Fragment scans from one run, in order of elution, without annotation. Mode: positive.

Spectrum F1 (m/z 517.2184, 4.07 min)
(517.2167 186) | (423.2365 36) | (407.2304 43) | (406.2280 273) | (405.2248 1000)
(350.2003 31) | (349.1984 109) | (305.1034 21) | (277.1795 41) | (231.1748 21)
(184.0735 57) | (137.0598 75) | (134.9817 44)

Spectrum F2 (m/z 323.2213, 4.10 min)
(306.2140 273) | (305.2104 778) | (291.1944 400) | (275.2002 463) | (273.1844 838)
(161.0983 250) | (149.0963 313) | (145.1012 419) | (135.0806 370) | (133.1012 445)
(131.0856 268) | (121.1014 374) | (119.0856 427) | (109.0649 313) | (107.0856 530)
(105.0699 493) | (99.0806 1000) | (95.0855 449) | (95.0501 258) | (93.0700 500)
(81.0702 487) | (79.0544 311)

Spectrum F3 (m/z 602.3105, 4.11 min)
(457.2610 52) | (456.2608 272) | (455.2573 1000) | (455.1982 37) | (424.2140 23)
(413.8646 22) | (370.2478 72) | (352.2308 155) | (344.1429 40) | (334.2240 31)
(326.2205 29) | (308.2067 27) | (277.2201 23) | (242.1244 98) | (231.0461 66)
(224.1125 35) | (209.1149 320) | (184.0759 35) | (162.0235 32) | (116.0177 66)
(95.0864 28) | (93.0704 28)

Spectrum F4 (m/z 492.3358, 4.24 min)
(475.3325 28) | (474.3211 96) | (460.2778 37) | (351.2592 31) | (337.2196 205)
(336.2166 777) | (336.1791 39) | (322.2794 40) | (320.1557 42) | (318.2108 34)
(216.1595 222) | (184.1332 92) | (166.1240 23) | (153.0567 28) | (122.0682 103)
(121.0648 1000) | (105.0713 34) | (93.0698 49) | (91.0552 33) | (81.0707 40)

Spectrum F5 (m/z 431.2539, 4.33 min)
(431.2539 1000) | (319.1548 8) | (307.2080 7) | (306.2055 53) | (294.2250 73)
(293.2218 334) | (288.1952 12) | (273.2248 8) | (272.2214 21) | (254.2117 13)
(149.1070 12) | (140.0680 25) | (136.0994 11) | (119.0855 7) | (105.0699 42)

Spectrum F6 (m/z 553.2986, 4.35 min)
(553.2979 1000) | (484.2286 7) | (483.2267 30) | (441.2159 7) | (391.2538 7)
(373.1492 7) | (331.1050 30) | (201.0387 13) | (185.0768 35) | (185.0447 31)
(184.0734 328) | (125.0015 25) | (105.0710 7) | (104.1081 10) | (86.0965 45)

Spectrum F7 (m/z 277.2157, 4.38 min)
(233.1364 203) | (159.1177 128) | (149.1327 341) | (149.0235 255) | (147.1190 165)
(137.0598 1000) | (135.1168 762) | (133.1014 340) | (123.1176 125) | (121.1012 743)
(119.0870 218) | (117.0712 167) | (111.0451 153) | (109.1013 372) | (107.0856 504)
(105.0699 401) | (95.0855 382) | (93.0699 865) | (91.0543 328) | (81.0701 659)
(80.9481 326) | (79.0545 565)

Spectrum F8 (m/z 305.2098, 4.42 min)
(289.1794 844) | (275.2000 380) | (273.1846 460) | (149.0981 432) | (145.1011 386)
(135.0803 431) | (133.1012 323) | (131.0855 401) | (121.1013 277) | (119.0856 485)
(117.0713 273) | (109.0648 702) | (107.0856 510) | (107.0492 274) | (105.0700 394)
(97.0648 260) | (95.0855 456) | (95.0492 293) | (93.0700 464) | (91.0542 296)
(81.0700 1000) | (79.0544 337)

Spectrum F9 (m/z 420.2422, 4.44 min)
(420.2457 34) | (390.2296 32) | (389.2151 175) | (388.2120 542) | (357.1893 195)
(356.1858 672) | (356.1461 26) | (347.1576 26) | (269.1614 29) | (268.1538 187)
(236.1319 55) | (223.1361 27) | (214.0895 41) | (173.1196 46) | (166.0523 33)
(145.1026 30) | (122.0697 95) | (121.0648 1000) | (109.1025 35) | (103.0553 34)
(93.0699 62) | (91.0553 39)

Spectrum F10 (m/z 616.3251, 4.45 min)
(542.3076 44) | (541.2925 98) | (471.2748 73) | (470.2759 301) | (469.2730 1000)
(469.2110 46) | (384.2574 59) | (366.2462 99) | (340.2370 39) | (277.2159 81)
(273.1253 83) | (272.1186 256) | (231.0436 83) | (216.0596 37) | (171.1052 29)
(170.0999 334) | (165.1297 40) | (147.1185 42) | (117.0922 41) | (107.0866 34)
(95.0866 47) | (81.0701 70)

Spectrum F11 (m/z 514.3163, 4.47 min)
(514.3145 124) | (403.2863 68) | (377.2302 44) | (360.2053 27) | (359.2024 239)
(358.1991 1000) | (329.2476 90) | (187.0365 33) | (179.1431 38) | (179.1044 22)
(177.1276 29) | (135.0803 25) | (112.9999 127) | (105.0700 22) | (81.0702 23)

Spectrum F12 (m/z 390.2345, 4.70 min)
(368.1826 64) | (367.1794 186) | (355.1847 41) | (350.1711 53) | (349.1689 217)
(331.1575 101) | (287.1167 78) | (286.1033 51) | (285.1005 304) | (273.1004 75)
(270.1093 61) | (269.1059 347) | (268.0932 40) | (267.0901 231) | (255.0905 174)
(251.0952 58) | (193.1223 107) | (167.0339 88) | (166.0502 69) | (149.0234 1000)
(105.0700 113) | (81.0337 43)

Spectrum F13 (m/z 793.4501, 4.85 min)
(439.1993 34) | (438.1967 292) | (437.1933 1000) | (380.2490 33) | (379.2455 129)

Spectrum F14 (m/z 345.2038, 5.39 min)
(345.2037 1000) | (345.1637 44) | (345.1459 30)

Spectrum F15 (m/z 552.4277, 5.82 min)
(534.4188 666) | (517.3889 578) | (424.2689 686) | (296.1903 789) | (260.1687 676)
(250.1434 709) | (210.0759 575) | (185.0811 608) | (159.1170 516) | (157.1035 439)
(147.1171 508) | (145.1013 612) | (133.1013 691) | (121.1013 930) | (119.0856 894)
(109.1011 602) | (107.0855 565) | (105.0698 530) | (95.0855 1000) | (93.0699 607)
(89.0598 547) | (81.0700 881)

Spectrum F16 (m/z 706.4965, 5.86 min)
(664.4566 91) | (663.4535 248) | (608.3942 129) | (607.3910 380) | (552.3314 126)
(551.3281 419) | (497.2720 34) | (496.2688 252) | (495.2657 1000) | (440.2065 126)
(439.2031 567) | (384.1439 59) | (383.1407 313) | (327.0778 117)

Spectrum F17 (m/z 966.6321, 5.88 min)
(260.1723 168) | (259.1690 1000) | (219.1742 51) | (203.1066 122)

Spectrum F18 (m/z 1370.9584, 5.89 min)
(709.5141 46) | (708.5120 76) | (665.4604 86) | (664.4573 511) | (663.4540 941)
(609.3956 41) | (608.3948 283) | (607.3909 615) | (553.3336 29) | (552.3317 216)
(551.3282 566) | (497.2699 43) | (496.2691 351) | (495.2658 1000) | (440.2072 144)
(439.2032 505) | (384.1442 50) | (383.1408 184) | (327.0782 57)

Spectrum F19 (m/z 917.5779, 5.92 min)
(917.5804 141) | (830.5691 46) | (641.2679 32) | (640.2856 142) | (639.2824 291)
(638.2736 29) | (622.2731 76) | (621.2720 140) | (607.2548 67) | (580.2670 42)
(579.2616 91) | (565.2476 41) | (561.2491 33) | (553.2760 140) | (552.2703 604)
(551.2654 1000) | (547.2330 49) | (537.2520 44) | (503.2458 47) | (493.2625 43)
(480.2467 31) | (479.2444 61)

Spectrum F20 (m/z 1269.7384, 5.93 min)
(609.2974 44) | (608.2946 404) | (607.2915 1000) | (548.2731 115) | (547.2701 306)
(461.2320 44) | (460.2242 28)

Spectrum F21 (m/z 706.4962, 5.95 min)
(664.4575 110) | (663.4536 287) | (609.3965 24) | (608.3944 147) | (607.3912 451)
(552.3318 149) | (551.3281 482) | (497.2717 36) | (496.2689 284) | (495.2658 1000)
(440.2067 133) | (439.2031 570) | (384.1441 60) | (383.1407 307) | (327.0776 122)

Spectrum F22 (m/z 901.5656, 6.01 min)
(624.2706 156) | (623.2650 346) | (622.2667 80) | (607.2492 105) | (606.2426 458)
(605.2396 1000) | (592.2643 353) | (591.2607 785) | (573.2139 179) | (564.2713 136)
(563.2685 339) | (559.2339 184) | (546.2208 252) | (545.2180 649) | (532.2426 153)
(531.2390 397) | (529.2230 128) | (517.2231 135) | (515.2451 138) | (503.2458 96)
(499.2123 130) | (485.2346 90)

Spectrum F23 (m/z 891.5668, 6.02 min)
(891.5611 207) | (850.5747 91) | (849.5547 182) | (848.5789 92) | (614.2686 358)
(613.2647 1000) | (612.2573 815) | (572.2595 300) | (571.2544 782) | (570.2631 317)
(569.2783 263) | (568.2803 100) | (539.2396 286) | (527.2767 122) | (525.2589 91)
(509.2257 88) | (496.2420 180) | (495.2397 198) | (483.2450 113) | (481.2325 99)
(424.2215 245) | (423.2187 736)

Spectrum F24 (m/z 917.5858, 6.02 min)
(917.5794 247) | (885.5490 80) | (640.2835 289) | (639.2816 638) | (622.2740 155)
(621.2711 359) | (607.2559 149) | (593.2792 75) | (580.2646 159) | (579.2601 255)
(565.2443 182) | (553.2765 155) | (552.2705 602) | (551.2653 1000) | (533.2558 102)
(521.2611 74) | (503.2447 251) | (479.2420 73) | (471.2372 91) | (465.2291 100)
(415.1765 96) | (163.1119 75)

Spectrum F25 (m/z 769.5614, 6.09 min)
(447.3455 43) | (409.2413 100) | (408.2383 350) | (353.1794 207) | (352.1758 1000)
(335.1681 205) | (334.1645 852) | (316.1537 230) | (306.1698 250) | (298.1483 55)
(289.1656 80) | (288.1590 348) | (272.1686 46) | (271.1544 45) | (270.1485 191)
(261.1520 47) | (260.1643 158) | (244.1732 42) | (243.1413 93) | (242.1540 191)
(117.0925 43) | (102.0677 40)

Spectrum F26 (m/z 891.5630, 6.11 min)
(891.5614 176) | (850.5574 71) | (849.5540 159) | (614.2687 306) | (613.2642 1000)
(612.2580 816) | (572.2583 287) | (571.2545 748) | (570.2626 321) | (569.2764 288)
(568.2675 121) | (539.2413 232) | (527.2645 150) | (525.2482 69) | (511.2338 78)
(509.2302 113) | (496.2473 196) | (495.2393 205) | (483.2441 111) | (481.2242 73)
(424.2222 341) | (423.2179 790)

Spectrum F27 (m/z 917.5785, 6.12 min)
(917.5797 499) | (885.5735 181) | (641.2950 122) | (640.2858 519) | (639.2821 1000)
(621.2736 309) | (608.2709 141) | (607.2558 342) | (581.2618 138) | (580.2640 356)
(579.2610 804) | (566.2518 239) | (565.2433 587) | (553.2824 139) | (552.2715 702)
(551.2653 798) | (521.2570 259) | (504.2457 259) | (503.2439 758) | (502.2448 121)
(479.2522 129) | (465.2281 232)

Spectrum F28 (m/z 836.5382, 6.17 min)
(682.4620 37) | (681.4456 93) | (526.2271 49) | (495.1957 222) | (494.1920 645)
(463.1689 203) | (462.1654 645) | (444.1632 48) | (435.1832 42) | (434.1713 114)
(417.1688 41) | (416.1611 87) | (404.1528 225) | (403.1500 1000) | (403.0995 39)
(388.1668 71) | (371.1312 49) | (344.1351 59) | (343.1288 202) | (327.1328 86)
(97.1020 45) | (83.0863 36)

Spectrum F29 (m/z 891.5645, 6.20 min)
(891.5618 193) | (850.5526 83) | (849.5529 137) | (614.2682 360) | (613.2640 1000)
(612.2578 880) | (572.2582 324) | (571.2547 869) | (570.2605 349) | (569.2668 264)
(568.2679 78) | (539.2416 150) | (527.2659 168) | (525.2488 87) | (510.2324 81)
(509.2292 153) | (496.2485 150) | (495.2412 181) | (483.2422 98) | (481.2239 93)
(424.2221 299) | (423.2181 723)

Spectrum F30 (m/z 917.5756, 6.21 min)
(917.5795 406) | (886.5564 145) | (885.5579 165) | (640.2850 446) | (639.2823 1000)
(608.2586 163) | (607.2552 368) | (589.2444 110) | (581.2428 233) | (580.2654 389)
(579.2606 716) | (566.2490 320) | (565.2446 642) | (553.2780 131) | (552.2722 398)
(551.2662 238) | (547.2330 161) | (521.2560 281) | (504.2482 325) | (503.2444 836)
(480.2526 113) | (465.2286 256)

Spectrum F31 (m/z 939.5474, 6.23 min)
(662.2529 68) | (661.2513 120) | (631.2245 162) | (630.2272 423) | (629.2249 745)
(603.2308 70) | (602.2324 156) | (601.2317 123) | (587.2260 31) | (570.2076 42)
(569.2050 82) | (558.1979 139) | (557.1983 529) | (556.1958 1000) | (555.1849 43)
(527.2106 59) | (526.2264 35) | (525.2231 44) | (524.1658 43) | (513.1867 30)
(498.1831 67) | (497.1825 162)

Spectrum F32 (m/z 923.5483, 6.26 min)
(923.5530 243) | (647.2586 24) | (646.2518 157) | (645.2442 395) | (629.2213 41)
(627.2230 46) | (614.2459 47) | (613.2440 130) | (601.2414 43) | (596.2035 26)
(595.1975 47) | (569.2115 36) | (556.1958 49) | (552.2078 94) | (551.2054 243)
(539.2344 42) | (538.2293 394) | (537.2260 1000) | (525.2236 22) | (522.2022 38)

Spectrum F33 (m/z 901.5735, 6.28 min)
(901.5825 71) | (624.2894 134) | (623.2866 325) | (622.2802 77) | (606.2427 189)
(605.2391 411) | (592.2635 411) | (591.2602 1000) | (573.2131 67) | (564.2690 153)
(563.2661 380) | (560.2375 79) | (559.2339 197) | (546.2192 104) | (545.2175 258)
(532.2425 199) | (531.2390 519) | (516.2490 63) | (515.2442 178) | (503.2445 105)
(499.2121 60) | (485.2340 133)

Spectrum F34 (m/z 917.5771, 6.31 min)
(917.5758 426) | (886.5557 191) | (885.5510 244) | (641.2936 133) | (640.2861 435)
(639.2819 928) | (608.2598 190) | (607.2548 381) | (580.2642 453) | (579.2605 914)
(566.2479 318) | (565.2446 859) | (553.2765 124) | (552.2729 363) | (551.2682 147)
(547.2333 174) | (522.2577 122) | (521.2551 336) | (504.2473 341) | (503.2443 1000)
(480.2504 165) | (465.2285 289)

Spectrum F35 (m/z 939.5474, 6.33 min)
(662.2476 110) | (661.2485 181) | (631.2280 166) | (630.2276 511) | (629.2251 859)
(603.2314 302) | (602.2333 588) | (601.2303 548) | (597.2010 49) | (570.2088 60)
(569.2023 80) | (558.1966 170) | (557.1974 553) | (556.1950 1000) | (555.1861 127)
(527.2103 107) | (526.2164 170) | (525.2163 219) | (514.1780 82) | (513.1759 114)
(498.1857 86) | (497.1811 168)

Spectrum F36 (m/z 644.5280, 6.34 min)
(178.0581 81) | (177.0547 1000) | (145.0285 241) | (121.1025 22) | (117.0333 24)
(95.0857 28) | (93.0708 23) | (81.0700 29) | (75.0443 30)

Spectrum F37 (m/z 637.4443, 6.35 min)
(637.4446 532) | (527.3797 38) | (330.2187 37) | (329.2085 156) | (302.1805 88)
(301.1772 385) | (262.2571 31) | (262.1495 174) | (261.1460 1000) | (261.1071 32)
(220.1436 58) | (133.0638 29)

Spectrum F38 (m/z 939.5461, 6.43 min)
(662.2521 92) | (661.2497 189) | (631.2261 177) | (630.2270 535) | (629.2247 960)
(604.2332 82) | (603.2309 524) | (602.2325 892) | (601.2296 940) | (558.1967 152)
(557.1965 486) | (556.1946 1000) | (555.1876 204) | (527.2106 140) | (526.2162 244)
(525.2136 279) | (514.1772 95) | (513.1766 130) | (498.1829 77) | (497.1814 118)
(277.1791 128) | (137.0595 110)

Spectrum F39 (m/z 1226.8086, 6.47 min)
(260.1723 148) | (259.1689 1000) | (219.1745 85) | (217.1590 24) | (203.1065 141)
(188.0830 20)

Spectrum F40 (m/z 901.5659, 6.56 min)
(625.2831 178) | (624.2805 437) | (623.2775 974) | (607.2528 136) | (606.2428 224)
(605.2393 504) | (592.2643 445) | (591.2612 1000) | (573.2127 127) | (565.2614 125)
(564.2706 336) | (563.2680 679) | (559.2345 256) | (546.2209 224) | (545.2181 501)
(535.2311 122) | (532.2427 254) | (531.2397 599) | (517.2225 258) | (515.2438 213)
(503.2471 154) | (485.2359 158)

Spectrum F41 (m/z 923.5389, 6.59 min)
(923.5352 278) | (647.2622 36) | (646.2533 446) | (645.2314 1000) | (644.2789 29)
(629.2337 98) | (627.2328 26) | (613.2575 36) | (610.7566 30) | (601.2518 34)
(596.2043 45) | (595.1944 195) | (582.2153 29) | (581.2249 34) | (569.2227 74)
(552.2144 38) | (551.2164 148) | (538.2321 251) | (537.2266 621) | (281.1320 32)
(279.9046 28) | (102.0684 36)

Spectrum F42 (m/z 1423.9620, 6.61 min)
(894.5587 95) | (893.5563 158) | (615.2556 52) | (554.3950 31) | (553.3889 115)
(541.2473 25) | (540.2446 369) | (539.2414 1000) | (510.2029 26) | (313.1800 121)
(299.0608 22)

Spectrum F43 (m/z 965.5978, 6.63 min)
(965.5941 1000) | (934.5994 255) | (933.5948 295) | (779.4180 64) | (688.3139 260)
(687.3046 702) | (686.2909 516) | (656.2906 256) | (655.2769 426) | (628.2963 76)
(627.2927 205) | (623.2640 100) | (597.2806 77) | (596.2691 228) | (595.2563 402)
(567.2626 122) | (564.2391 97) | (563.2359 94) | (537.2527 89) | (536.2505 334)
(281.1317 73) | (253.1006 71)

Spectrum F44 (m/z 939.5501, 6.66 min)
(662.2530 46) | (661.2523 86) | (631.2264 99) | (630.2277 357) | (629.2252 654)
(597.2060 30) | (587.2115 28) | (574.2026 24) | (570.2078 43) | (569.2021 68)
(567.2366 20) | (558.1964 163) | (557.1978 503) | (556.1955 1000) | (524.1624 27)
(499.1799 27) | (498.1831 83) | (497.1811 154) | (496.1768 23) | (277.1790 21)
(137.0594 22)

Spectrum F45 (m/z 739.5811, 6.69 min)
(575.4392 36) | (447.3543 41) | (337.2735 85) | (327.1682 39) | (326.1591 128)
(309.1521 195) | (308.1484 1000) | (308.1163 44) | (308.0990 37) | (307.2874 41)
(306.2783 280) | (290.1382 158) | (280.1540 108) | (272.1322 36) | (262.1437 180)
(244.1327 162) | (234.1483 92) | (218.1578 46) | (217.1252 45) | (216.1383 107)
(174.1304 46) | (117.0922 45)

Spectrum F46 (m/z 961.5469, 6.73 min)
(915.5536 39) | (894.5593 97) | (893.5566 127) | (619.2394 56) | (615.2559 66)
(562.2264 59) | (561.2242 152) | (541.2562 35) | (540.2447 439) | (539.2416 1000)
(539.1263 26)

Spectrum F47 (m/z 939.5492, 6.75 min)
(663.2605 24) | (662.2504 48) | (661.2516 65) | (631.2261 136) | (630.2274 367)
(629.2251 672) | (629.1263 22) | (597.2064 35) | (587.2292 25) | (570.2090 58)
(569.2064 59) | (558.1949 170) | (557.1979 547) | (557.1149 21) | (556.1954 1000)
(524.1814 31) | (499.1906 21) | (498.1826 79) | (497.1813 162)

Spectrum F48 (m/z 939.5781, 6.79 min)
(684.3647 47) | (683.3625 115) | (662.2568 41) | (661.2536 75) | (659.3612 76)
(631.2256 121) | (630.2275 389) | (629.2247 733) | (597.1995 33) | (570.2089 57)
(569.2024 69) | (558.1973 173) | (557.1979 524) | (556.1955 1000) | (524.1677 37)
(521.3097 63) | (498.1852 93) | (497.2964 32) | (497.1813 218) | (405.1375 51)
(347.0950 31) | (85.0276 37)

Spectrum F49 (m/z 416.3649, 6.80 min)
(416.3648 737) | (205.1224 20) | (192.1102 46) | (191.1066 264) | (177.0909 42)
(164.0833 46) | (152.0807 118) | (151.0754 1000) | (150.0676 230) | (122.0726 32)

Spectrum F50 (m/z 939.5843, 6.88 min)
(684.3646 99) | (683.3610 245) | (662.2617 96) | (661.2608 218) | (659.3624 123)
(631.2267 165) | (630.2286 478) | (629.2261 877) | (585.2477 85) | (570.2163 70)
(569.2048 66) | (558.1956 194) | (557.1978 504) | (556.1958 1000) | (521.3087 87)
(498.1839 89) | (497.1820 191) | (405.1372 102) | (347.0949 68) | (97.0274 70)
(91.0380 60) | (85.0276 69)

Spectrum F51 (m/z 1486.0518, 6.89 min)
(894.5593 135) | (893.5529 209) | (615.2575 77) | (540.2448 288) | (539.2415 1000)
(539.1615 35)

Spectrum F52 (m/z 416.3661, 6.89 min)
(416.3651 764) | (205.1243 24) | (192.1125 54) | (191.1068 262) | (177.0936 54)
(164.0852 51) | (152.0827 150) | (151.0755 1000) | (150.0675 292) | (122.0734 42)
(119.0864 24)

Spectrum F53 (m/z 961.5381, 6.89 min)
(894.5559 83) | (893.5549 110) | (619.2311 80) | (615.2686 66) | (605.2228 36)
(602.5249 34) | (601.5316 44) | (562.2375 52) | (561.2245 200) | (541.2545 39)
(540.2444 389) | (539.2414 1000) | (539.1647 32) | (341.3109 52) | (339.2880 70)
(338.2818 36) | (337.2732 91) | (335.2635 49) | (313.2779 45) | (121.1024 23)
(95.0865 46) | (81.0704 29)

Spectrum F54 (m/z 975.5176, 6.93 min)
(930.5344 21) | (908.5535 85) | (907.5526 91) | (846.5288 21) | (633.2195 54)
(630.2511 30) | (629.2360 122) | (576.2120 30) | (575.2135 103) | (555.2330 30)
(554.2244 374) | (553.2209 1000) | (526.2350 31) | (525.2259 146)

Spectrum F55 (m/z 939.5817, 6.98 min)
(684.3643 64) | (683.3604 142) | (662.2486 43) | (661.2493 87) | (660.3638 32)
(659.3618 87) | (631.2267 125) | (630.2274 404) | (629.2250 665) | (570.2070 43)
(569.2021 70) | (558.1957 172) | (557.1979 505) | (556.1957 1000) | (521.3088 58)
(498.1849 70) | (497.3019 29) | (497.1824 135) | (405.1362 52) | (347.0944 29)
(97.0283 35) | (85.0276 34)

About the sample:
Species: Zea mays with Bacillus subtilis
Mass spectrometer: Q-Exactive
Preparation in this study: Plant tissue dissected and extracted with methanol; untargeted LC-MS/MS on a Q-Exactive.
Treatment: Bacillus subtilis inoculation
Extract: methanol
Material: corn plant tissue
Study: Corn-Bacillus Interaction V
